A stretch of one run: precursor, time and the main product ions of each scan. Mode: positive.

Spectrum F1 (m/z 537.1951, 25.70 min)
Ion m/z|relative abundance
104.107|57
105.111|5
129.886|3
147.065|5
149.045|80
150.044|23
167.056|13
184.073|9
221.085|13
222.085|10
223.063|16
224.062|8
226.046|4
239.093|5
281.051|75
282.051|91
283.020|3
299.061|89
300.062|100
326.963|5
327.967|7
329.942|4
341.011|8
342.018|13
344.977|11
345.977|19
356.072|5
359.028|14
360.029|20
391.367|7
415.036|26
416.037|95
419.857|5
425.268|3
478.861|9
504.107|8

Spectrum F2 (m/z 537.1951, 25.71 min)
Ion m/z|relative abundance
281.006|10
281.991|12
504.103|37
518.774|4
520.091|100

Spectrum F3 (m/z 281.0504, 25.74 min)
Ion m/z|relative abundance
97.125|3
105.132|3
109.109|5
123.070|9
137.134|5
149.138|4
161.170|4
163.131|4
179.185|4
183.146|4
195.207|4
206.226|3
207.215|6
210.196|3
221.197|8
223.232|6
225.238|3
235.289|16
237.174|6
245.203|23
253.292|7
263.204|100
264.148|13
267.008|3

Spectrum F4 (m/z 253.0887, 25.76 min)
Ion m/z|relative abundance
125.123|3
151.044|3
155.101|6
157.012|5
165.093|4
169.158|6
171.064|4
175.064|5
177.190|4
179.057|8
193.056|13
194.989|47
197.234|10
207.095|8
210.122|6
210.918|80
211.964|3
217.157|36
225.136|5
235.101|100
236.069|3

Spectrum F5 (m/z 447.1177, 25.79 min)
Ion m/z|relative abundance
93.964|3
108.967|4
111.975|3
115.063|3
119.898|3
149.045|41
150.043|6
151.042|17
153.188|3
167.055|5
225.044|9
226.944|3
227.040|4
246.088|4
268.873|3
272.211|4
326.984|10
328.904|3
341.017|10
342.018|9
343.016|74
344.994|4
346.808|4
359.028|16
359.145|4
360.029|17
361.026|100
367.303|4
371.142|3
431.089|5

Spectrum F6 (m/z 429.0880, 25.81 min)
Ion m/z|relative abundance
147.065|4
149.045|46
150.043|10
167.055|9
225.042|6
226.043|3
311.294|12
324.986|4
325.986|9
341.017|30
342.018|73
343.996|3
359.028|41
360.029|100

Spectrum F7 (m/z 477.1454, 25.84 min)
Ion m/z|relative abundance
149.007|3
191.174|3
195.106|4
222.111|4
269.156|3
301.280|3
321.311|3
341.334|10
356.149|7
361.327|3
369.182|4
370.212|33
371.182|13
372.142|48
414.405|4
417.262|4
418.805|4
421.311|4
432.464|7
434.259|5
444.142|4
445.240|4
459.405|52
460.259|100

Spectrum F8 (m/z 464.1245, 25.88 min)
Ion m/z|relative abundance
109.147|3
113.031|3
123.062|9
153.126|3
157.088|3
310.295|12
334.202|6
355.259|3
401.215|11
403.440|5
404.443|10
405.232|5
406.001|4
419.286|54
421.322|5
428.446|7
445.413|25
446.372|72
447.153|100

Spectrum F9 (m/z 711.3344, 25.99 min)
Ion m/z|relative abundance
203.087|9
327.236|8
341.339|8
353.109|12
399.272|8
402.028|8
405.200|8
439.155|10
455.200|9
482.108|8
497.511|9
505.511|11
521.215|9
526.578|9
543.544|8
570.562|26
575.492|11
595.433|11
609.556|14
613.637|26
621.369|8
626.727|10
630.297|7
639.439|11
647.403|12
648.488|30
651.548|12
653.452|17
658.622|8
665.601|21
667.151|30
668.529|18
676.592|15
681.578|9
693.438|100
694.285|12

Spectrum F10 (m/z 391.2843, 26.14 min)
Ion m/z|relative abundance
113.043|30
148.924|91
166.999|21
260.973|21
279.107|100
373.291|11

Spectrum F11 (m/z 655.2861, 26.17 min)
Ion m/z|relative abundance
329.097|5
330.100|7
331.093|8
410.066|6
411.062|9
487.093|4
542.160|17
543.158|55
598.222|17
599.221|100
655.284|44

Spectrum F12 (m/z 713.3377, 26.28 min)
Ion m/z|relative abundance
237.051|8
263.296|9
277.146|8
311.167|6
326.178|5
369.105|14
371.162|6
425.374|10
429.067|7
523.472|7
527.458|5
541.275|5
571.445|7
572.584|12
577.537|8
583.435|15
609.469|6
611.244|8
615.457|22
619.369|10
625.527|20
632.498|10
637.593|13
639.302|5
650.462|6
653.354|30
654.557|15
655.404|100
656.084|7
668.493|12
669.354|11
670.128|7
683.303|6
686.388|6
695.392|63
696.089|16

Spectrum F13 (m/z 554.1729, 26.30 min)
Ion m/z|relative abundance
100.112|5
104.107|32
184.073|10
199.132|86
311.294|100

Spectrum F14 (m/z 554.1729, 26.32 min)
Ion m/z|relative abundance
191.042|5
199.093|35
225.017|5
265.113|5
311.349|100
312.105|5
327.278|7
371.170|7
407.149|6
413.450|4
415.151|5
425.161|3
430.922|4
438.194|4
445.268|8
449.274|5
451.236|10
463.407|4
472.718|7
473.507|26
478.270|4
491.382|73
493.448|4
494.428|11
495.233|5
507.376|4
508.503|25
509.474|61
518.501|7
519.504|8
520.490|5
535.731|24
536.449|36
537.309|29
538.201|5
545.503|4

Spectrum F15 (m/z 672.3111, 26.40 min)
Ion m/z|relative abundance
506.960|4
510.385|3
531.405|17
574.567|4
577.132|4
637.306|5
654.576|13
655.354|100
656.294|4

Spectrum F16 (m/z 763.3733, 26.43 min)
Ion m/z|relative abundance
184.081|15
577.392|18
578.584|100
579.538|3
622.413|5
662.521|3
663.559|3
699.532|6
700.454|31
703.443|4
705.439|4
717.937|4
718.573|30
744.746|5
745.630|12

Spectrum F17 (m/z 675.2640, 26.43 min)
Ion m/z|relative abundance
407.141|100

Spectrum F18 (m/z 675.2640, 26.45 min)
Ion m/z|relative abundance
407.172|100
408.160|15
534.468|5
615.612|3
617.407|4
657.707|6
658.499|4

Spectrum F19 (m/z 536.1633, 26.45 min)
Ion m/z|relative abundance
104.107|27
147.066|5
149.045|60
167.055|10
184.073|6
221.084|12
223.063|11
225.042|4
239.094|6
281.051|83
299.062|100
326.965|6
341.017|10
344.976|21
359.028|15
415.036|48

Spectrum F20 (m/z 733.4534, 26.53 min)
Ion m/z|relative abundance
183.999|100
184.991|14
311.185|5
371.195|4
391.143|4
407.358|4
441.195|4
463.507|4
471.385|4
475.482|3
541.501|4
561.924|3
563.476|7
573.614|4
580.181|5
582.361|4
592.802|5
603.587|4
633.516|3
646.422|4
647.585|8
651.642|4
652.623|4
670.560|7
673.699|8
674.595|5
675.559|10
676.418|5
677.440|6
687.538|4
688.434|4
698.479|5
699.766|6
711.171|5
715.417|31
716.558|30

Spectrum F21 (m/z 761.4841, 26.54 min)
Ion m/z|relative abundance
135.080|5
151.075|20
184.073|100
185.077|12
191.143|59
207.137|18

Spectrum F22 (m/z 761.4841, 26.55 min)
Ion m/z|relative abundance
184.132|7
207.056|9
410.227|9
548.109|14
576.569|5
604.271|5
660.467|10
698.439|74
715.518|5
716.428|100
743.466|6

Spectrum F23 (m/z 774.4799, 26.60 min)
Ion m/z|relative abundance
184.077|8
249.142|4
339.313|5
349.270|4
371.259|6
385.452|4
390.258|5
440.987|3
507.520|5
515.503|4
533.362|4
547.383|4
560.728|4
568.362|4
573.545|4
589.731|37
621.208|5
631.719|7
633.520|6
653.584|4
669.107|4
675.618|4
676.718|4
689.610|3
692.721|4
693.554|4
714.427|17
716.191|15
717.089|4
729.437|14
731.946|4
738.651|8
742.661|4
756.549|100
757.688|13
763.105|6

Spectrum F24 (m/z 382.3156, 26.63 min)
Ion m/z|relative abundance
94.915|4
95.085|3
100.112|4
103.075|100
104.853|3
119.069|5
148.844|3
167.043|3
195.192|3
199.146|3
213.918|3
260.710|3
309.323|3
311.115|3
353.212|4

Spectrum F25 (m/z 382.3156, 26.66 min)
Ion m/z|relative abundance
87.084|3
102.997|100
175.024|47
322.195|7
337.161|20
364.240|18
365.260|10

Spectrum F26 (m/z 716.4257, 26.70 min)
Ion m/z|relative abundance
184.066|11
207.142|10
285.008|5
397.293|4
410.259|21
415.262|4
483.520|4
531.445|4
546.520|4
548.251|9
575.554|10
604.370|6
618.572|4
629.442|6
635.192|3
653.476|20
656.472|5
658.536|10
660.486|14
670.533|13
671.466|100
672.361|6
698.585|17
699.673|11

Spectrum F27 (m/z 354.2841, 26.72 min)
Ion m/z|relative abundance
103.066|100
175.052|68
266.961|22
309.184|5
336.328|13
337.213|33

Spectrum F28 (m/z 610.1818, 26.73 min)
Ion m/z|relative abundance
147.065|4
149.045|49
167.055|8
184.073|4
221.084|64
225.043|8
239.094|26
266.998|18
268.977|3
281.051|35
285.009|100
299.061|43
326.964|5
344.976|17
355.069|99
400.983|28
415.036|10
418.995|16

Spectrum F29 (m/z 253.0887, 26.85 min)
Ion m/z|relative abundance
111.119|11
123.149|7
125.066|5
127.027|3
135.136|4
137.141|10
141.038|5
151.050|7
153.177|4
157.010|3
167.023|4
169.022|15
175.122|4
177.120|9
179.115|8
182.953|7
193.002|15
194.963|98
195.974|5
197.161|7
207.095|11
210.998|100
211.830|5
217.117|18
217.781|4
225.213|7
235.144|98

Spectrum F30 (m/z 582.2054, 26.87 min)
Ion m/z|relative abundance
223.039|4
355.127|6
371.068|100
429.111|4
519.381|21
526.321|5
537.430|10
564.315|8

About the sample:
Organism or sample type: Mus musculus
Acquired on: LTQ Orbitrap Velos Pro
Preparation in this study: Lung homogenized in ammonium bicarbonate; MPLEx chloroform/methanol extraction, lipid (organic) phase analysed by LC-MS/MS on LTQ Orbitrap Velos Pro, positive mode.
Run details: method: lipidomics LC-MS/MS positive mode, LTQ Orbitrap Velos Pro; material: lung; time: 7 days
Title: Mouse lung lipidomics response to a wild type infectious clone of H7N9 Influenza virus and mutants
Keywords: omics, lipidomics, H7N9
